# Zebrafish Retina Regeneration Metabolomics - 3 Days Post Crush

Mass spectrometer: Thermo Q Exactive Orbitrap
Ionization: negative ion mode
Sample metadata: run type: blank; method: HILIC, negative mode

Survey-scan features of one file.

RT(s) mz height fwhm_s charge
837 234.843 4.2e4 30 -
837 160.954 3.5e4 9 -
837 124.003 3.3e4 13 -
838 158.942 1.9e5 6 -
838 202.906 9.9e4 30 -
838 141.020 5.2e4 7 -
838 80.011 4.1e4 29 -
838 221.122 3.7e4 22 -
838 220.147 3.3e4 15 -
840 129.030 2.6e4 9 -
841 158.956 3.8e4 35 -
841 130.040 3.4e4 10 -
841 233.940 3.2e4 10 -
841 238.836 2.9e4 8 -
842 187.885 4.0e4 14 -
843 171.020 4.5e4 96 -
843 177.040 3.8e4 23 -
843 350.851 3.8e4 17 -
843 218.858 3.7e4 6 -
843 170.090 3.5e4 36 -
843 299.858 2.7e4 13 -
844 161.935 4.9e4 47 -
845 218.895 4.2e4 76 -
845 353.218 4.0e4 9 -
845 168.836 3.8e4 59 -
849 121.039 5.7e4 39 -
849 110.024 3.4e4 9 -
850 164.839 8.8e4 24 -
850 148.095 4.1e4 49 -
850 156.912 3.0e4 10 -
850 194.111 2.9e4 8 -
851 158.959 5.5e4 59 -
851 394.282 3.7e4 24 -
851 80.011 3.4e4 8 -
851 375.180 2.7e4 10 -
852 125.035 4.1e4 26 -
852 240.943 3.9e4 13 -
852 107.035 3.7e4 22 -
852 191.092 3.1e4 23 -
853 496.974 4.5e4 66 -
853 134.035 4.3e4 43 -
853 498.972 4.2e4 19 -
853 239.068 4.1e4 12 -
853 97.930 3.7e4 20 -
853 191.007 3.5e4 12 -
854 174.954 5.3e4 18 -
854 201.113 4.2e4 119 -
855 134.080 4.4e4 39 -
855 187.061 3.9e4 7 -
855 429.052 3.6e4 13 -
855 155.874 3.5e4 14 -
856 141.020 5.5e4 13 -
856 141.030 4.4e4 37 -
856 150.889 4.0e4 29 -
857 152.043 4.6e4 163 -
857 195.087 3.4e4 10 -
857 201.077 2.8e4 17 -
858 134.917 4.4e4 30 -
858 186.158 3.8e4 44 -
858 220.147 3.5e4 12 -
858 205.160 3.2e4 20 -
858 103.003 3.0e4 17 -
859 158.944 1.0e5 9 -
859 353.217 4.0e4 23 -
859 163.949 3.7e4 23 -
859 293.892 3.6e4 8 -
859 148.023 3.5e4 22 -
859 199.926 3.4e4 6 -
859 299.858 3.3e4 7 -
859 289.897 3.2e4 6 -
859 294.832 3.0e4 9 -
860 205.135 4.2e4 12 -
860 97.977 3.9e4 29 -
860 207.946 3.9e4 21 -
860 213.926 3.3e4 12 -
860 185.932 3.2e4 5 -
861 116.945 5.2e4 50 -
861 168.890 4.0e4 45 -
861 105.045 3.8e4 47 -
862 176.127 3.7e4 32 -
862 130.040 3.3e4 13 -
862 90.009 3.3e4 15 -
863 104.024 3.4e4 22 -
864 202.906 9.0e4 22 -
864 116.941 6.3e4 22 -
864 180.041 3.4e4 7 -
864 87.715 2.8e4 6 -
865 164.839 6.4e4 17 -
865 255.823 3.8e4 7 -
865 221.122 3.7e4 10 -
865 429.052 3.6e4 19 -
866 166.993 3.6e4 31 -
867 149.060 4.6e4 30 -
867 80.011 3.2e4 17 -
870 141.020 6.5e4 29 -
871 119.975 3.5e4 9 -
872 138.875 7.2e4 31 -
873 164.839 7.4e4 23 -
873 147.004 4.9e4 16 -
873 87.019 4.4e4 28 -
873 158.966 4.0e4 24 -
873 177.913 3.9e4 23 -
873 134.080 3.6e4 8 -
874 172.106 4.3e4 28 -
874 251.149 3.8e4 24 -
874 372.973 3.6e4 14 -
874 215.129 3.1e4 15 -
875 351.135 4.9e4 20 -
875 158.912 4.4e4 21 -
875 143.034 4.0e4 89 -
875 272.933 3.9e4 15 -
875 175.087 3.6e4 19 -
875 122.024 3.6e4 17 -
875 158.919 3.1e4 13 -
875 115.014 2.8e4 7 -
876 88.003 4.1e4 17 -
876 166.834 3.0e4 12 -
877 207.114 3.4e4 9 -
877 187.061 3.3e4 22 -
879 202.906 8.9e4 13 -
880 105.045 4.0e4 6 -
880 498.972 3.8e4 20 -
880 148.096 3.8e4 23 -
880 195.087 3.3e4 24 -
880 207.946 3.2e4 15 -
881 113.035 3.7e4 7 -
881 239.068 3.4e4 17 -
881 98.948 3.2e4 15 -
883 161.943 6.4e4 20 -
883 158.956 4.0e4 13 -
883 293.892 3.0e4 8 -
884 184.937 3.8e4 24 -
884 187.884 3.5e4 16 -
884 166.993 3.0e4 8 -
885 337.237 4.2e4 83 -
885 160.954 4.1e4 47 -
885 350.851 3.5e4 14 -
885 390.295 3.1e4 17 -
886 191.007 3.0e4 5 -
887 139.998 3.4e4 25 -
888 294.832 3.3e4 9 -
888 167.065 3.0e4 12 -
888 90.009 3.0e4 6 -
889 215.981 3.5e4 13 -
889 103.003 3.2e4 18 -
889 148.023 2.9e4 13 -
890 312.900 4.4e4 8 -
890 183.992 4.3e4 14 -
890 176.127 4.1e4 10 -
890 186.158 3.2e4 25 -
892 240.943 3.5e4 10 -
892 237.862 3.4e4 9 -
893 166.834 3.2e4 7 -
894 161.943 5.5e4 8 -
894 205.160 3.2e4 8 -
896 207.946 3.5e4 8 -
